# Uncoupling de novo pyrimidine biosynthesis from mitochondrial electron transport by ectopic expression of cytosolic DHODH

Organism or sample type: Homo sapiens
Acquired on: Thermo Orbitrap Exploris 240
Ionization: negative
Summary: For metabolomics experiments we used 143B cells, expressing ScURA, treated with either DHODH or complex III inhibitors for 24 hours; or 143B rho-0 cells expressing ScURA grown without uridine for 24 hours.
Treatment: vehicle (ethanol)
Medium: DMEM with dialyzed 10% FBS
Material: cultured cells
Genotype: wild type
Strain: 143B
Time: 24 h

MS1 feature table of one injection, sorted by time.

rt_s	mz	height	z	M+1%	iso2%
889	344.829	1.5e5	-	-	-
890	236.861	2.3e6	-	-	-
890	358.799	1.1e6	-	-	-
890	212.913	8.5e5	-	-	-
890	238.859	5.5e5	-	-	-
890	520.730	3.7e5	-	-	-
890	360.797	3.0e5	-	-	-
890	290.861	2.8e5	-	-	-
890	84.009	2.8e5	-	-	-
890	119.002	2.5e5	-	-	-
890	414.765	2.1e5	-	-	-
890	670.685	2.0e5	-	-	-
890	432.806	1.8e5	-	-	-
890	737.661	1.8e5	-	-	-
890	458.797	1.6e5	-	-	-
891	449.790	2.6e5	-	-	-
891	708.640	2.2e5	-	-	-
891	799.630	1.3e5	-	-	-
892	144.975	1.8e6	-	-	-
892	262.884	1.8e5	-	-	-
893	74.968	3.2e5	-	-	-
894	106.041	2.8e5	-	-	-
894	128.997	1.6e5	-	-	-
895	196.939	1.8e6	-	-	-
895	252.905	3.3e5	-	-	-
896	165.041	2.0e5	-	-	-
896	193.108	1.4e5	-	-	-
896	568.762	1.2e5	-	-	-
896	270.216	1.2e5	-	-	-
896	117.963	1.1e5	-	-	-
897	74.968	2.4e5	-	-	-
897	68.996	1.7e5	-	-	-
897	143.108	1.3e5	-	-	-
897	674.726	1.0e5	-	-	-
898	156.946	4.5e5	-	-	-
898	503.792	1.6e5	-	-	-
898	752.688	1.0e5	-	-	-
899	235.121	1.5e5	-	-	-
899	706.713	1.2e5	-	-	-
900	166.957	1.8e6	-	-	-
900	872.647	2.7e5	-	-	-
901	60.986	5.0e5	-	-	-
901	664.740	2.9e5	-	-	-
901	450.810	2.9e5	-	-	-
901	856.673	2.6e5	-	-	-
901	185.971	1.1e5	-	-	-
901	60.974	9.6e4	-	-	-
901	61.000	5.8e5	-	-	-
901	656.753	3.5e5	-	-	-
901	603.772	3.1e5	-	-	-
901	709.735	2.7e5	-	-	-
901	803.691	2.3e5	-	-	-
901	697.726	2.2e5	-	-	-
901	470.806	1.4e5	-	-	-
901	96.009	1.1e5	-	-	-
901	111.020	1.0e5	-	-	-
902	196.939	2.3e6	-	-	-
902	60.987	4.8e5	-	-	-
902	83.025	2.8e5	-	-	-
902	689.739	2.7e5	-	-	-
902	106.041	2.6e5	-	-	-
902	717.723	2.0e5	-	-	-
902	331.000	1.5e5	-	-	-
902	101.989	1.4e5	-	-	-
902	199.000	1.4e5	-	-	-
902	91.040	1.3e5	-	-	-
903	355.872	7.0e5	-	-	-
903	75.009	5.0e5	-	-	-
903	750.709	2.9e5	-	-	-
903	742.721	2.8e5	-	-	-
903	609.756	2.1e5	-	-	-
903	60.981	2.0e5	-	-	-
903	109.041	1.6e5	-	-	-
904	61.998	6.0e5	-	-	-
904	762.718	2.7e5	-	-	-
904	760.716	2.2e5	-	-	-
904	163.963	1.5e5	-	-	-
904	612.757	1.3e5	-	-	-
905	628.770	7.4e5	-	-	-
905	636.757	2.5e5	-	-	-
905	89.043	2.0e5	-	-	-
906	662.738	2.4e5	-	-	-
906	500.823	1.5e5	-	-	-
906	270.216	1.3e5	-	-	-
907	469.824	2.1e5	-	-	-
908	620.783	4.6e5	-	-	-
908	640.780	3.3e5	-	-	-
908	575.788	2.3e5	-	-	-
908	281.161	2.0e5	-	-	-
908	272.922	1.6e5	-	-	-
908	356.374	1.2e5	-	-	-
909	734.735	3.9e5	1	48	-
909	701.748	3.5e5	-	-	-
909	567.801	3.2e5	-	-	-
909	568.784	2.0e5	-	-	-
909	674.766	1.3e5	-	-	-
909	239.140	1.2e5	-	-	-
910	408.854	1.2e6	-	-	-
910	754.732	2.2e5	-	-	-
910	787.717	1.7e5	-	-	-
911	824.725	3.3e5	-	-	-
911	674.748	2.3e5	-	-	-
911	779.730	2.2e5	-	-	-
911	162.982	1.7e5	-	-	-
911	228.928	1.5e5	-	-	-
911	376.370	1.2e5	-	-	-
912	440.860	9.6e5	-	-	-
912	726.748	4.1e5	-	-	-
912	128.997	2.3e5	-	-	-
912	228.936	1.4e5	-	-	-
912	629.770	1.3e5	-	-	-
913	347.885	1.0e6	-	-	-
913	367.881	1.0e6	-	-	-
913	612.796	8.3e5	-	-	-
913	96.970	4.4e5	-	-	-
913	681.752	3.1e5	-	-	-
913	638.778	3.1e5	-	-	-
913	693.762	3.0e5	-	-	-
913	559.814	2.9e5	-	-	-
913	699.747	2.8e5	-	-	-
913	746.744	2.7e5	-	-	-
913	718.760	2.6e5	-	-	-
914	375.868	7.8e5	-	-	-
914	506.832	6.4e5	-	-	-
914	719.743	2.7e5	-	-	-
914	664.759	1.8e5	-	-	-
914	117.019	1.7e5	-	-	-
914	348.867	1.4e5	-	-	-
914	93.001	1.1e5	-	-	-
914	216.925	1.1e5	-	-	-
915	673.765	5.3e5	-	-	-
915	546.824	4.0e5	-	-	-
915	552.810	3.3e5	-	-	-
915	587.797	2.6e5	-	-	-
915	585.796	2.4e5	-	-	-
915	665.778	2.4e5	-	-	-
915	752.728	2.1e5	-	-	-
915	213.186	1.5e5	-	-	-
915	858.693	1.5e5	-	-	-
915	771.743	1.3e5	-	-	-
915	199.000	1.2e5	-	-	-
915	335.899	1.2e5	-	-	-
916	60.988	5.0e5	-	-	-
916	840.699	4.6e5	-	-	-
916	60.999	4.6e5	-	-	-
916	666.761	3.9e5	-	-	-
916	499.828	2.9e5	-	-	-
916	621.766	2.8e5	-	-	-
916	727.730	2.4e5	-	-	-
916	184.961	1.6e5	-	-	-
916	314.900	1.5e5	-	-	-
916	860.698	1.4e5	-	-	-
917	772.724	3.1e5	-	-	-
917	560.797	3.1e5	-	-	-
917	613.779	2.8e5	-	-	-
917	685.775	2.2e5	-	-	-
917	409.356	1.5e5	-	-	-
917	113.024	1.2e5	-	-	-
917	239.140	1.1e5	-	-	-
917	460.818	8.3e4	-	-	-
917	426.849	4.6e5	-	-	-
917	593.783	3.6e5	-	-	-
917	226.864	3.4e5	-	-	-
917	632.793	2.5e5	-	-	-
917	461.837	2.1e5	-	-	-
917	799.727	2.0e5	-	-	-
917	185.155	2.0e5	-	-	-
917	143.108	1.2e5	-	-	-
917	477.810	1.0e5	-	-	-
918	646.765	3.6e5	1	25	110
918	479.831	3.2e5	-	-	-
918	744.743	1.5e5	-	-	-
918	235.122	1.5e5	-	-	-
918	548.788	1.0e5	-	-	-
919	792.700	1.4e5	-	-	-
919	712.754	1.2e5	-	-	-
919	86.025	1.1e5	-	-	-
919	63.809	9.2e4	-	-	-
920	393.863	6.4e5	-	-	-
920	446.845	4.3e5	-	-	-
920	241.217	3.5e5	-	-	-
920	109.041	2.5e5	-	-	-
920	146.025	1.0e5	-	-	-
921	691.760	2.0e5	-	-	-
921	780.712	1.7e5	-	-	-
922	381.854	3.9e5	-	-	-
922	373.867	3.6e5	-	-	-
922	529.809	1.5e5	-	-	-
922	71.014	1.5e5	-	-	-
922	500.824	1.4e5	-	-	-
923	340.881	3.5e5	-	-	-
923	533.796	2.2e5	-	-	-
923	768.702	1.8e5	-	-	-
924	507.815	2.3e5	-	-	-
924	106.041	2.0e5	-	-	-
924	87.009	1.7e5	-	-	-
925	454.832	4.3e5	-	-	-
925	495.805	3.7e5	-	-	-
925	654.752	2.8e5	-	-	-
925	342.882	2.5e5	-	-	-
